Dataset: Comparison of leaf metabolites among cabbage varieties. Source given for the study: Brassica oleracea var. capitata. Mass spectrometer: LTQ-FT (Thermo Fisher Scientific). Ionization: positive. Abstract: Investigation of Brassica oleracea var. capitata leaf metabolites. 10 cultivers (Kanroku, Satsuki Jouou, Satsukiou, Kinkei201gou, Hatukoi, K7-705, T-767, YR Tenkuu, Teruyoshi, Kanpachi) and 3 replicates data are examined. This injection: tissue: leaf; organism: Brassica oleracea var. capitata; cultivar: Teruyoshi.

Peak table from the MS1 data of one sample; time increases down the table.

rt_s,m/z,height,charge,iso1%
2678,609.238,9.2e3,-,-
2678,811.439,6.2e3,-,-
2680,377.046,1.2e4,-,-
2680,1104.705,1.0e4,-,-
2680,810.342,7.0e3,-,-
2680,613.505,6.9e3,-,-
2684,376.021,1.3e4,-,-
2684,338.341,1.2e4,-,-
2686,956.622,2.1e4,-,-
2686,897.627,1.0e4,-,-
2688,519.138,1.0e4,-,-
2690,345.282,1.1e4,-,-
2692,327.271,2.7e4,-,-
2692,1124.537,7.7e3,-,-
2692,1139.734,6.3e3,-,-
2693,938.592,1.2e4,-,-
2693,1102.618,9.6e3,-,-
2695,308.000,3.3e4,-,-
2695,463.130,2.6e4,-,-
2695,266.232,2.5e4,-,-
2695,655.396,1.4e4,-,-
2695,1139.572,1.2e4,-,-
2697,1124.721,2.0e4,-,-
2697,309.997,1.8e4,-,-
2697,235.173,1.2e4,-,-
2697,648.395,1.0e4,-,-
2697,540.956,6.3e3,-,-
2699,775.536,3.0e4,1,45
2699,378.116,5.6e3,-,-
2701,613.459,1.1e4,1,56
2701,613.495,8.5e3,-,-
2701,381.029,6.8e3,-,-
2701,469.365,5.7e3,-,-
2703,954.557,2.0e4,1,67
2705,308.000,2.5e4,-,-
2705,309.997,2.4e4,-,-
2705,383.367,1.5e4,-,-
2705,579.365,1.0e4,-,-
2707,818.914,1.6e4,-,-
2707,959.570,1.4e4,-,-
2707,629.193,1.2e4,-,-
2709,359.752,1.3e4,-,-
2709,716.583,9.8e3,-,-
2709,1123.534,7.8e3,-,-
2711,493.117,2.0e4,-,-
2711,378.018,1.3e4,-,-
2711,338.342,1.2e4,-,-
2711,1118.764,7.6e3,-,-
2713,937.589,2.1e4,-,-
2717,1104.705,1.1e4,-,-
2719,382.029,2.9e4,-,-
2719,741.470,1.1e4,-,-
2721,494.324,1.4e4,-,-
2721,1218.777,1.2e4,-,-
2723,717.470,8.1e3,-,-
2725,308.000,2.5e4,-,-
2725,726.344,2.2e4,-,-
2725,540.958,1.1e4,-,-
2725,1102.621,9.9e3,-,-
2727,223.538,9.7e3,-,-
2729,380.037,2.5e4,-,-
2729,540.604,1.2e4,-,-
2729,628.171,7.1e3,-,-
2731,615.489,6.6e3,-,-
2731,1139.725,6.0e3,-,-
2733,733.465,1.6e4,-,-
2733,378.018,1.2e4,-,-
2733,811.900,1.0e4,-,-
2733,1140.581,8.3e3,-,-
2733,810.956,6.6e3,-,-
2735,308.000,2.7e4,-,-
2735,1101.631,1.3e4,-,-
2735,1120.656,6.1e3,-,-
2737,327.271,2.6e4,-,-
2737,726.345,1.8e4,-,-
2737,898.631,1.3e4,-,-
2740,716.553,1.5e4,-,-
2740,235.185,1.4e4,-,-
2740,716.584,1.3e4,-,-
2740,630.191,1.0e4,-,-
2742,537.149,1.4e4,-,-
2742,249.206,1.4e4,-,-
2742,311.994,9.4e3,-,-
2742,1119.772,6.3e3,-,-
2744,716.534,1.9e4,-,-
2744,235.165,1.4e4,-,-
2744,223.537,1.0e4,-,-
2744,541.274,8.4e3,-,-
2744,327.265,5.9e3,-,-
2746,1121.732,1.4e4,-,-
2746,376.021,1.2e4,-,-
2746,1142.659,1.0e4,-,-
2746,958.645,9.0e3,-,-
2746,1101.765,7.7e3,-,-
2748,309.997,2.5e4,-,-
2750,716.596,8.5e3,-,-
2750,237.187,8.5e3,-,-
2752,1123.716,3.6e4,-,-
2752,818.412,2.2e4,-,-
2752,617.514,8.8e3,-,-
2754,309.998,2.3e4,-,-
2754,696.467,8.6e3,-,-
2754,381.040,6.8e3,-,-
2756,327.271,2.7e4,-,-
2758,1495.770,1.4e4,-,-
2758,717.538,1.1e4,-,-
2758,726.439,6.6e3,-,-
2760,718.573,1.5e4,-,-
2762,266.232,2.7e4,-,-
2762,727.348,1.1e4,-,-
2762,664.455,1.1e4,-,-
2764,1139.578,1.3e4,-,-
2766,1124.721,2.4e4,-,-
2766,376.021,1.5e4,-,-
2766,377.047,1.3e4,-,-
2766,378.018,1.2e4,-,-
2768,391.284,1.2e4,-,-
2769,308.000,3.7e4,-,-
2771,536.371,2.6e4,-,-
2771,723.459,8.1e3,-,-
2771,266.228,5.5e3,-,-
2771,1120.660,5.4e3,-,-
2773,540.602,1.3e4,-,-
2775,1132.739,3.1e4,-,-
2775,327.271,2.4e4,-,-
2775,554.186,6.7e3,-,-
2777,309.997,2.3e4,-,-
2777,480.156,1.5e4,-,-
2777,389.112,7.8e3,-,-
2777,540.926,6.6e3,-,-
2777,811.879,6.4e3,-,-
2779,380.040,2.1e4,-,-
2779,718.547,1.8e4,-,-
2779,1118.763,1.3e4,-,-
2779,628.169,5.9e3,-,-
2779,703.216,5.8e3,-,-
2779,1125.757,5.4e3,-,-
2781,726.344,1.3e4,-,-
2781,694.452,8.0e3,-,-
2783,345.282,1.8e4,-,-
2783,1104.706,1.2e4,-,-
2783,541.613,1.0e4,-,-
2783,958.646,9.5e3,-,-
2783,540.622,6.5e3,-,-
2784,1123.716,3.7e4,-,-
2784,308.000,3.0e4,-,-
2784,327.271,2.7e4,-,-
2784,378.019,1.1e4,-,-
2784,391.284,1.0e4,-,-
2784,784.586,1.0e4,-,-
2784,1123.534,1.0e4,-,-
2784,609.238,8.7e3,-,-
2784,756.515,8.6e3,-,-
2784,554.155,6.6e3,-,-
2786,810.955,6.8e3,-,-
2788,382.029,3.3e4,-,-
2788,249.206,1.3e4,-,-
2788,640.286,6.6e3,-,-
2788,382.036,6.1e3,-,-
2790,657.265,8.0e3,-,-
2790,726.301,6.8e3,-,-
2790,1102.769,5.8e3,-,-
2792,541.281,3.8e4,-,-
2794,723.461,1.0e4,-,-
2794,812.420,9.9e3,-,-
2794,377.047,9.5e3,-,-
2794,715.455,8.5e3,-,-
2794,1102.638,7.8e3,-,-
2794,811.440,7.6e3,-,-
2796,327.271,2.9e4,-,-
2796,1133.742,2.3e4,-,-
2797,1100.713,9.9e3,-,-
2797,555.182,6.5e3,-,-
2799,1495.773,1.8e4,-,-
2799,727.348,9.8e3,-,-
2801,397.383,1.9e4,-,-
2803,308.000,2.8e4,-,-
2803,266.232,2.7e4,-,-
2803,345.282,1.9e4,-,-
2803,253.086,1.2e4,-,-
2803,379.046,1.1e4,-,-
2803,811.876,6.4e3,-,-
2803,728.333,5.9e3,-,-
2803,376.013,4.8e3,-,-
2805,612.290,1.2e4,-,-
2805,338.342,1.2e4,-,-
2805,376.052,7.5e3,-,-
2805,381.026,7.4e3,-,-
2805,1123.798,6.0e3,-,-
2807,1140.581,9.2e3,-,-
2807,628.169,9.1e3,-,-
2807,223.542,8.6e3,-,-
2809,541.615,1.4e4,-,-
2811,309.997,2.5e4,-,-
2811,377.047,1.1e4,-,-
2811,1118.764,8.5e3,-,-
2813,308.000,3.2e4,-,-
2813,376.022,1.3e4,-,-
2813,249.206,1.1e4,-,-
2815,818.915,1.7e4,-,-
2815,726.439,8.2e3,-,-
2816,784.585,9.8e3,-,-
2816,382.039,5.8e3,-,-
2818,382.029,2.6e4,-,-
2818,378.049,8.0e3,-,-
2820,1134.745,9.7e3,-,-
2820,307.994,7.8e3,-,-
2820,1120.648,5.7e3,-,-
2822,469.353,3.0e4,-,-
2822,266.232,2.5e4,-,-
2822,378.018,1.2e4,-,-
2822,726.300,8.4e3,-,-
2824,311.995,9.0e3,-,-
2826,1219.782,9.8e3,-,-
2826,1101.767,9.3e3,-,-
2827,726.345,2.3e4,-,-
2827,556.173,2.0e4,-,-
2827,223.542,1.4e4,-,-
2827,694.453,1.1e4,-,-
2827,707.464,1.0e4,-,-
2829,810.955,8.4e3,-,-
2829,811.440,6.2e3,-,-
2831,327.271,2.9e4,-,-
2831,1139.694,7.8e3,-,-
2831,810.344,5.1e3,-,-
2835,1084.689,1.3e4,-,-
2835,1139.728,6.2e3,-,-
2837,309.997,2.5e4,-,-
2837,379.029,1.5e4,-,-
2837,1142.657,1.4e4,-,-
2838,1273.736,1.1e4,-,-
2838,540.928,6.9e3,-,-
2842,308.000,3.0e4,-,-
2844,327.271,3.1e4,-,-
2844,480.157,1.4e4,-,-
2844,810.455,8.3e3,-,-
2844,540.622,6.1e3,-,-
2846,811.903,1.2e4,-,-
2847,382.029,3.3e4,-,-
2847,309.997,2.6e4,-,-
2847,376.021,1.6e4,-,-
2847,1118.655,1.2e4,-,-
2847,376.051,6.2e3,-,-
2849,249.206,1.3e4,-,-
2851,266.232,1.5e4,-,-
2851,540.603,1.3e4,-,-
2851,609.238,8.4e3,-,-
2853,327.271,3.2e4,-,-
2853,235.165,1.2e4,-,-
2853,377.046,1.2e4,-,-
2853,810.345,5.8e3,-,-
2856,541.615,1.4e4,-,-
2856,223.540,1.1e4,-,-
2856,810.939,9.5e3,-,-
2858,524.371,1.7e4,-,-
2860,541.281,3.4e4,-,-
2860,308.000,2.6e4,-,-
2860,309.997,2.4e4,-,-
2863,726.344,2.5e4,-,-
2863,327.264,9.7e3,-,-
2865,714.507,1.5e4,-,-
2867,266.232,2.3e4,-,-
2867,235.165,2.1e4,-,-
2867,378.048,8.2e3,-,-
2869,327.271,3.0e4,-,-
2869,310.310,1.3e4,-,-
2872,345.282,1.8e4,-,-
2872,1104.705,9.7e3,-,-
2874,308.000,2.8e4,-,-
2876,664.456,1.6e4,-,-
2876,377.047,1.4e4,-,-
2876,981.474,9.5e3,-,-
2876,1125.760,7.6e3,-,-
2876,1124.797,6.4e3,-,-
2877,470.357,1.6e4,-,-
2877,723.459,1.2e4,-,-
2877,703.213,1.2e4,-,-
2877,480.157,1.0e4,-,-
2877,694.452,1.0e4,-,-
2879,235.185,1.2e4,-,-
2881,1124.721,3.5e4,-,-
2881,353.268,1.4e4,-,-
2881,1121.732,1.4e4,-,-
2881,810.454,8.8e3,-,-
2881,727.396,7.3e3,-,-
2883,781.536,9.4e3,-,-
2885,1495.769,1.9e4,-,-
2885,223.542,8.4e3,-,-
2885,554.155,7.8e3,-,-
2886,327.271,3.0e4,-,-
2886,1139.583,1.2e4,-,-
2886,376.051,6.0e3,-,-
2886,1122.640,5.8e3,-,-
2888,377.046,1.4e4,-,-
2890,760.593,1.8e4,1,47
2890,810.842,5.2e3,-,-
2892,555.175,2.5e4,-,-
2892,376.022,2.0e4,-,-
2892,1124.538,1.2e4,-,-
2892,1101.634,1.1e4,-,-
2892,628.171,8.3e3,-,-
2892,609.412,7.4e3,-,-
2894,308.000,3.9e4,-,-
2894,266.232,2.2e4,-,-
2894,717.601,1.0e4,-,-
2894,1118.790,5.4e3,-,-
2896,382.029,3.2e4,-,-
2897,309.997,2.4e4,-,-
2897,537.149,1.7e4,-,-
2897,378.049,1.0e4,-,-
2899,1125.611,1.7e4,-,-
2899,1125.724,1.4e4,-,-
2899,727.380,1.3e4,-,-
2899,1119.652,1.3e4,-,-
2899,715.455,1.2e4,-,-
2899,1102.619,1.1e4,-,-
2899,235.186,9.3e3,-,-
2901,1272.731,2.8e4,-,-
2901,379.046,9.3e3,-,-
2901,609.237,9.1e3,-,-
2901,1123.794,8.2e3,-,-
2901,810.342,7.3e3,-,-
2903,717.556,1.5e4,-,-
2905,716.583,3.5e4,-,-
2905,223.543,1.1e4,-,-
2906,1120.652,7.2e3,-,-
2908,493.117,2.7e4,-,-
2908,1040.481,1.9e4,-,-
2908,378.018,1.7e4,-,-
2908,1142.659,1.5e4,-,-
2908,781.535,1.3e4,-,-
2910,309.997,3.0e4,-,-
2910,898.630,2.8e4,-,-
2910,540.927,5.5e3,-,-
2912,717.537,2.6e4,-,-
2915,1324.841,3.3e4,-,-
2915,327.271,2.8e4,-,-
2915,738.549,2.5e4,-,-
2915,266.232,2.2e4,-,-
2915,1168.697,1.9e4,-,-
2917,309.997,2.8e4,-,-
2917,235.165,2.4e4,-,-
2917,1273.735,1.2e4,-,-
2919,1122.644,1.1e4,-,-
2921,1325.844,2.7e4,-,-
2923,377.047,1.3e4,-,-
2924,1432.127,2.2e4,1,106
2924,551.853,1.4e4,-,-
2924,739.553,1.2e4,-,-
2924,752.523,1.1e4,-,-
2924,657.265,8.5e3,-,-
2924,609.315,5.8e3,-,-
2926,376.022,1.9e4,-,-
2926,463.130,1.8e4,-,-
2926,716.510,1.5e4,-,-
2926,1118.656,1.2e4,-,-
2926,1121.734,9.9e3,-,-
2926,376.051,8.5e3,-,-
2926,1118.793,8.2e3,-,-
2928,716.597,2.0e4,-,-
2928,810.455,8.2e3,-,-
2930,1123.793,8.7e3,-,-
2930,897.573,6.9e3,-,-
2932,1271.728,3.1e4,-,-
2932,1133.743,1.4e4,-,-
2932,1127.691,1.3e4,-,-
2932,1104.707,1.0e4,-,-
2934,327.271,2.9e4,-,-
2934,249.206,1.3e4,-,-
2935,612.289,1.1e4,-,-
2935,309.990,5.3e3,-,-
2937,609.270,3.5e4,-,-
2937,726.345,3.4e4,-,-
2937,680.480,2.5e4,1,51
2937,1041.484,1.5e4,-,-
2939,266.232,1.9e4,-,-
2939,378.018,1.4e4,-,-
2939,776.233,1.2e4,-,-
2939,729.369,8.3e3,-,-
2941,235.165,2.8e4,-,-
2943,1140.573,1.1e4,-,-
2944,327.271,2.6e4,-,-
2944,1139.695,1.2e4,-,-
2944,1139.730,6.5e3,-,-
2948,1125.727,1.4e4,-,-
2948,715.454,1.1e4,-,-
2952,850.253,1.3e4,-,-
2952,249.206,1.2e4,-,-
2952,1043.655,1.1e4,-,-
2953,1124.721,3.9e4,-,-
2953,1038.485,2.4e4,1,54
2953,723.460,1.5e4,-,-
2953,551.853,1.4e4,-,-
2953,359.752,1.1e4,-,-
2955,327.271,2.5e4,-,-
2955,780.533,2.3e4,-,-
2955,703.213,1.2e4,-,-
2955,1104.705,1.0e4,-,-
2955,1101.767,9.4e3,-,-
2955,810.955,7.5e3,-,-
